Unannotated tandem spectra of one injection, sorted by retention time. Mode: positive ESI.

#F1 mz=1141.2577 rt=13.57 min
high	596.3392, 614.3502
mid	597.3412, 615.3535
low	250.1259, 460.2152, 461.2175, 491.2761, 509.2856, 578.3300, 579.3288, 598.3408, 616.3521, 617.3508, 632.3639, 633.3640, 634.3679, 983.5994

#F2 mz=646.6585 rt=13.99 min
high	250.1257, 610.3547
mid	251.1285, 264.1406, 268.1358, 324.2893, 456.2218, 474.2285, 475.2341, 592.3427, 611.3570, 628.3626
low	266.1216, 269.1373, 278.1225, 384.2035, 612.3544, 629.3702

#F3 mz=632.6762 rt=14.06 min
high	250.1256, 596.3386
mid	251.1296, 266.1198, 278.1194, 354.1877, 372.1984, 430.2039, 442.2029, 560.3199, 578.3291, 579.3315, 597.3408
low	373.2014, 460.2134, 495.4748, 561.3229, 598.3445

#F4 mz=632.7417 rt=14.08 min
high	250.1258, 596.3395
mid	266.1205, 278.1208, 354.1880, 372.1982, 460.2142, 578.3279, 579.3317, 597.3426
low	251.1290, 268.1356, 296.1309, 402.2087, 430.2030, 442.2021, 560.3187, 598.3426

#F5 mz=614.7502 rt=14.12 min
high	250.1255, 596.3391
mid	266.1196, 278.1209, 354.1886, 442.2017, 460.2157, 560.3146, 578.3259, 579.3311, 597.3404
low	251.1283, 268.1342, 372.1985, 400.1921, 430.2033, 598.3476, 599.3439

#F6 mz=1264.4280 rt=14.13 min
high	596.3395, 614.3497
mid	597.3425, 615.3521
low	250.1261, 278.1202, 372.1995, 460.2125, 560.3185, 561.3215, 578.3276, 579.3297, 580.3300, 598.3425, 599.3422, 616.3510, 617.3532, 632.3592

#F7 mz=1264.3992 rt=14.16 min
high	596.3387, 614.3491
mid	597.3412, 615.3514, 632.3609
low	372.1968, 560.3152, 578.3265, 579.3324, 598.3394, 599.3453, 616.3500, 633.3657, 634.3677, 635.3672, 1026.5873, 1134.6528, 1221.9911

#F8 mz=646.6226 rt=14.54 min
high	250.1257, 592.3448, 610.3546
mid	266.1205, 268.1368, 278.1190, 368.2022, 384.1993, 386.2127, 416.2253, 474.2302, 574.3338, 593.3473, 611.3599
low	251.1295, 414.2063, 444.2181, 628.3613

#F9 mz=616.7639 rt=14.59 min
high	250.1257, 444.2188, 598.3542
mid	251.1284, 268.1358, 278.1204, 426.2081, 445.2214, 580.3438, 599.3576
low	266.1203, 296.1310, 372.1980, 427.2110, 446.2199, 562.3327, 581.3472, 600.3558

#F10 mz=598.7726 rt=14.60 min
high	250.1257, 444.2183
mid	268.1355, 278.1207, 426.2102, 445.2231, 580.3438, 581.3494
low	177.0900, 251.1290, 266.1205, 267.1278, 296.1317, 372.1948, 427.2123, 544.3205, 562.3318, 563.3374

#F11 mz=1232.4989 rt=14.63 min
high	598.3539
mid	599.3575, 600.3584
low	250.1251, 372.2029, 444.2211, 445.2220, 446.2272, 462.2293, 524.3674, 562.3327, 580.3429, 581.3455, 616.3644, 617.3668, 638.3437, 700.5247, 1222.0016

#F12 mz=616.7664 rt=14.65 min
high	250.1262, 444.2181, 598.3527
mid	268.1360, 426.2083, 445.2203, 580.3442, 599.3585
low	222.0943, 251.1295, 266.1212, 267.1267, 278.1200, 372.1972, 427.2083, 562.3338, 581.3471, 600.3550

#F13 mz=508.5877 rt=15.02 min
high	367.3193
mid	336.3249, 368.3226
low	216.0648, 263.2361, 369.3278, 377.2659

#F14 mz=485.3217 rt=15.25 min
high	485.3228
low	423.3243, 424.3220

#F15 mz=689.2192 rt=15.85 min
high	547.5068, 548.5082
low	239.2362, 306.2789, 307.2822, 313.2734, 331.2831, 353.2664, 354.2690, 355.2701, 359.2437, 359.7466, 360.2373, 405.2086, 461.2372, 463.2343, 479.2491, 549.5143

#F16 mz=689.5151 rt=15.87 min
high	547.5068
mid	548.5099
low	239.2368, 240.1297, 306.2773, 313.2731, 353.2645, 354.2671, 359.2436, 360.2404, 360.7411, 387.2024, 405.2110, 461.2412, 479.2491, 549.5124, 683.5391, 689.5220

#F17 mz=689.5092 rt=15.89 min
high	547.5068, 548.5090
low	239.2369, 240.1290, 263.2369, 306.2787, 313.2718, 314.2754, 331.2843, 359.2429, 359.7450, 360.2401, 360.7428, 405.2144, 479.2498, 481.2457, 549.5137, 683.5423

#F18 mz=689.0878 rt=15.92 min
high	547.5059
mid	548.5097
low	239.2382, 240.1291, 285.2785, 306.2779, 307.2815, 353.2642, 354.2639, 355.2739, 359.2429, 359.7457, 360.2491, 383.2538, 479.2460, 549.5095, 672.1196, 687.4742

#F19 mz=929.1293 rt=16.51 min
high	910.5804, 911.5867
mid	570.3400, 571.3431, 586.3331, 892.5686, 912.5895
low	246.1012, 472.2249, 552.3306, 568.3242, 569.3294, 660.5259, 688.5270, 689.5292, 786.4944, 814.4832, 893.5721

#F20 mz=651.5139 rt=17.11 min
high	509.4915, 510.4942
low	207.2105, 211.2416, 225.2208, 267.2679, 268.2635, 269.2689, 299.2584, 383.2554, 426.2975, 511.4986, 512.5000, 651.5172

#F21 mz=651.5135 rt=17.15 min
high	509.4915
mid	510.4944
low	211.2420, 225.2195, 268.2639, 269.2666, 283.2642, 285.2760, 383.2551, 426.2942, 511.4965

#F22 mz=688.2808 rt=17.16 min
high	547.5064
mid	509.4918, 548.5080
low	280.2646, 306.2803, 383.2619, 395.2576, 510.4942, 532.4046, 549.5137, 643.5068, 685.4610, 686.4601, 686.5380

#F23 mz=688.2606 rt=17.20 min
high	547.5059
mid	548.5104
low	263.2349, 279.2662, 305.2826, 306.2794, 353.2246, 395.2549, 396.2562, 549.5168, 643.5051, 685.4632, 686.4695

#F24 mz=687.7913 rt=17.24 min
high	547.5065
mid	395.2529, 548.5092
low	173.0210, 277.2115, 279.2676, 294.2805, 305.2840, 306.2774, 337.2728, 383.2526, 419.2298, 421.2238, 531.4042, 549.5111, 643.5051, 684.4476, 685.4657

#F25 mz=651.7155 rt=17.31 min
high	509.4914
mid	510.4948
low	211.2417, 268.2633, 269.2661, 283.2639, 299.2578, 383.2529, 426.2966, 511.4957

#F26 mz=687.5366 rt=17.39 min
high	547.5059
mid	395.2537, 509.4905, 548.5112
low	173.0206, 237.2196, 249.2565, 267.2667, 287.2752, 305.2838, 306.2807, 307.2811, 396.2599, 510.4945, 549.5136, 643.5038, 644.5040, 685.4650

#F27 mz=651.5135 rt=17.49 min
high	509.4916
mid	510.4944
low	268.2627, 269.2686, 285.2794, 383.2526, 426.2950, 511.4974

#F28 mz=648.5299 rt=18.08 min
high	509.4918
mid	510.4958
low	268.2635, 269.2809, 285.2823, 339.2888, 351.2564, 383.2542, 395.2513, 511.4974, 602.4561, 605.4864, 606.4932, 622.5150, 623.5195, 648.5257

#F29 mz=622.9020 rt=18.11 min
high	255.2680, 269.2838, 579.4728
mid	256.2721, 270.2862, 271.2634, 285.2776, 365.2435, 369.2395, 383.2529, 481.4968, 580.4760
low	173.0239, 197.2279, 211.2434, 286.2811, 370.2432, 581.4794

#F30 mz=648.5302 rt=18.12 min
high	509.4903
mid	510.4931
low	255.2641, 267.2704, 268.2648, 269.2851, 277.2169, 285.2761, 339.2876, 365.2427, 383.2546, 511.4967, 579.4676, 580.4766, 602.4592, 605.4890, 606.4928, 648.5294

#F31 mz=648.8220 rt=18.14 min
high	509.4913
mid	510.4955, 605.4885
low	255.2674, 268.2640, 269.2831, 270.2884, 277.2164, 383.2535, 395.2536, 426.2939, 511.4958, 579.4751, 602.4493, 606.4911

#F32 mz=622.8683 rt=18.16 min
high	255.2677, 269.2838, 579.4732
mid	270.2863, 271.2623, 285.2784, 369.2386, 481.4954, 580.4761
low	197.2257, 227.2358, 241.2516, 256.2716, 351.2289, 365.2448, 370.2429, 383.2548, 391.2829

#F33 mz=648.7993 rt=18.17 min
high	509.4908
mid	510.4941, 605.4877
low	180.0421, 211.2409, 255.2688, 261.2568, 267.2646, 268.2646, 269.2842, 279.2694, 280.2761, 285.2794, 383.2534, 395.2554, 511.4968, 579.4734, 606.4882

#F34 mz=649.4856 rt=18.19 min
high	509.4913
mid	510.4944, 605.4861, 622.5147
low	268.2647, 269.2844, 270.2878, 279.2699, 283.2625, 285.2793, 383.2544, 391.2824, 413.2625, 436.3382, 511.4961, 606.4943, 623.5186, 636.5306

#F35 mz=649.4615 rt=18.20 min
high	509.4910
mid	269.2841, 510.4950, 605.4885
low	173.0214, 221.2265, 268.2653, 279.2655, 280.2699, 383.2528, 391.2817, 436.3409, 511.4976, 606.4911, 622.5155, 623.5190

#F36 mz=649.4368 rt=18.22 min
high	509.4908
mid	269.2819, 510.4927, 605.4870, 622.5132
low	268.2632, 270.2876, 279.2684, 283.2619, 285.2758, 383.2579, 395.2571, 436.3376, 511.4989, 606.4933, 623.5183, 647.4811

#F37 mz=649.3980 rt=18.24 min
high	509.4903
mid	269.2821, 510.4920, 605.4875
low	211.2402, 261.2556, 263.2709, 268.2619, 279.2680, 281.2840, 285.2763, 297.2793, 383.2505, 395.2519, 511.4973, 606.4932, 622.5177, 623.5146

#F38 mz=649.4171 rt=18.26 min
high	509.4911
mid	269.2834, 279.2675, 510.4937, 605.4874
low	173.0205, 211.2439, 268.2625, 270.2881, 273.1858, 281.2846, 285.2766, 383.2522, 511.4964, 606.4894, 607.4937, 622.5107

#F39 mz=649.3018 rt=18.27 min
high	509.4910
mid	269.2836, 510.4936, 605.4865, 622.5130
low	173.0232, 261.2564, 268.2637, 279.2683, 285.2790, 339.2881, 365.2458, 383.2556, 395.2523, 511.4955, 606.4898, 623.5182

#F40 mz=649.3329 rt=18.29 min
high	509.4910
mid	269.2824, 510.4945, 605.4914, 622.5142
low	268.2628, 270.2881, 279.2691, 283.2619, 285.2766, 383.2534, 384.2597, 511.4989, 606.4903, 607.4875, 623.5156, 636.5271

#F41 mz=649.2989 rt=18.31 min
high	509.4909
mid	269.2836, 510.4950, 605.4893, 622.5153
low	268.2624, 270.2863, 279.2663, 285.2789, 297.2788, 337.2758, 383.2568, 462.3499, 511.4985, 606.4938, 607.4934, 623.5167, 624.5236

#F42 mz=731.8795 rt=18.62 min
high	304.2996, 572.5374, 590.5486
mid	287.2730, 364.3206, 570.5579, 571.5625, 573.5399, 588.5339, 588.5665, 589.5715, 591.5509, 622.5172
low	305.3032, 365.3241, 570.5198, 589.5397, 623.5209

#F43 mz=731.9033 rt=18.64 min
high	304.2999, 572.5383, 590.5488
mid	305.3021, 364.3210, 573.5400, 588.5682, 591.5519, 622.5153
low	287.2740, 362.3413, 365.3257, 570.5607, 571.5601, 588.5350, 589.5721, 592.5522, 623.5153

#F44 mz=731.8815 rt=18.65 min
high	304.2996, 590.5491
mid	364.3191, 572.5376, 573.5418, 588.5700, 589.5323, 591.5508, 622.5146
low	287.2724, 305.3029, 365.3236, 570.5232, 570.5590, 588.5340, 589.5714, 592.5554, 623.5174

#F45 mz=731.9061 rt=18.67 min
high	572.5378, 590.5493
mid	304.2989, 364.3195, 573.5411, 588.5352, 588.5688, 591.5501
low	287.2748, 305.3031, 362.3417, 365.3231, 554.5282, 570.5580, 571.5612, 589.5709, 592.5568, 622.5143

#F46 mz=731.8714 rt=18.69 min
high	590.5493
mid	304.2996, 305.3019, 364.3193, 365.3226, 570.5576, 572.5375, 573.5415, 588.5677, 591.5526, 622.5152
low	287.2722, 288.2751, 571.5609, 588.5345, 589.5361, 589.5714, 592.5545

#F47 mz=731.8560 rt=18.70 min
high	590.5485
mid	304.2991, 364.3202, 572.5375, 573.5413, 588.5651, 591.5514
low	287.2744, 288.2762, 305.3024, 365.3244, 570.5602, 571.5614, 574.5427, 588.5311, 589.5737, 592.5569, 622.5134

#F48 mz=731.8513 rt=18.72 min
high	572.5380, 590.5483
mid	287.2729, 304.2993, 364.3197, 573.5417, 591.5518
low	305.3023, 362.3400, 570.5239, 570.5582, 588.5300, 588.5659, 589.5296, 589.5745, 592.5577, 622.5162, 713.5579

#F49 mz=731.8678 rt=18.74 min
high	572.5375, 590.5482
mid	304.2989, 364.3195, 573.5413, 588.5686, 591.5507
low	287.2721, 305.3016, 365.3215, 570.5570, 574.5459, 588.5331, 589.5342, 589.5731, 592.5560, 622.5151, 713.5549

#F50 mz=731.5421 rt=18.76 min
high	572.5379, 590.5482
mid	304.2985, 364.3204, 573.5405, 588.5685, 591.5518
low	287.2723, 305.3019, 362.3406, 365.3221, 570.5244, 570.5574, 571.5634, 588.5316, 589.5385, 589.5706, 592.5533

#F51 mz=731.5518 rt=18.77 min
high	590.5486
mid	304.2989, 364.3201, 572.5389, 573.5419, 588.5694, 591.5507
low	287.2738, 305.3018, 365.3233, 570.5555, 588.5328, 589.5366, 589.5718, 592.5560, 622.5148, 623.5168, 670.5181

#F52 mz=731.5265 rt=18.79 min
high	590.5483
mid	304.2995, 364.3188, 572.5378, 573.5426, 588.5665, 591.5530
low	287.2733, 305.3027, 362.3409, 365.3223, 570.5579, 574.5437, 588.5330, 589.5743, 592.5552, 622.5152, 713.5558

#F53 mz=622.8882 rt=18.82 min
high	255.2684, 269.2834, 579.4720
mid	256.2720, 270.2870, 271.2639, 285.2775, 369.2398, 383.2555, 580.4766
low	197.2242, 227.2341, 241.2525, 272.2664, 365.2448, 481.4942, 482.4969, 581.4816

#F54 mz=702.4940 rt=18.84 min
high	355.0681, 560.5384
mid	223.0632, 281.0509, 297.0824, 304.2984, 341.0172, 356.0694, 357.0685, 371.1006, 372.1024, 429.0878, 430.0867, 542.5269, 543.5289, 559.5059, 561.5235, 562.5274

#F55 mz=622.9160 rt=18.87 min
high	255.2675, 269.2835, 579.4728
mid	270.2867, 271.2621, 365.2435, 369.2378, 481.4950, 580.4763
low	180.0424, 227.2370, 241.2517, 256.2704, 272.2682, 285.2786, 370.2404, 383.2547, 581.4763

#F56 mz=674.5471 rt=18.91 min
high	671.4829, 672.4861
mid	383.2546, 535.5059, 622.5173
low	247.2421, 269.2836, 305.2838, 313.2732, 335.2167, 467.3681, 530.4608, 533.4910, 534.4940, 536.5123, 623.5124, 631.5024, 674.5452

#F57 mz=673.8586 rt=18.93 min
high	671.4836
low	305.2852, 306.2882, 335.2184, 351.2507, 383.2531, 467.3716, 529.4572, 530.4623, 531.4681, 533.4863, 534.4919, 535.5049, 536.5126, 622.5143, 631.5021, 636.5252, 648.5280

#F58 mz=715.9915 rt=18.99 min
high	556.5417, 574.5533
mid	304.2993, 348.3257, 557.5469, 572.5377, 575.5005, 575.5551
low	509.4931, 554.5245, 555.5279, 558.5460, 573.5375, 576.5042, 576.5517, 577.5452, 654.5208, 697.5671

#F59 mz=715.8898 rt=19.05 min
high	574.5529
mid	304.2992, 348.3246, 556.5419, 557.5455, 575.5574
low	287.2722, 305.3006, 349.3282, 554.5222, 572.5370, 573.5391, 575.5012, 576.5325, 576.5574, 654.5221, 697.5611, 698.5630

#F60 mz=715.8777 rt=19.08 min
high	556.5430, 574.5539, 575.5559
mid	304.2990, 348.3246, 557.5460
low	270.2771, 285.2555, 305.3027, 349.3297, 554.5305, 572.5390, 573.5374, 576.5569, 577.5471, 654.5193, 655.5236, 697.5618

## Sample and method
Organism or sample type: Sorangium cellulosum
Instrument: maXis 4G
Strain: So ceGT47
Method: SPL-MS2
Extract: culture extract
Medium: A medium
Study: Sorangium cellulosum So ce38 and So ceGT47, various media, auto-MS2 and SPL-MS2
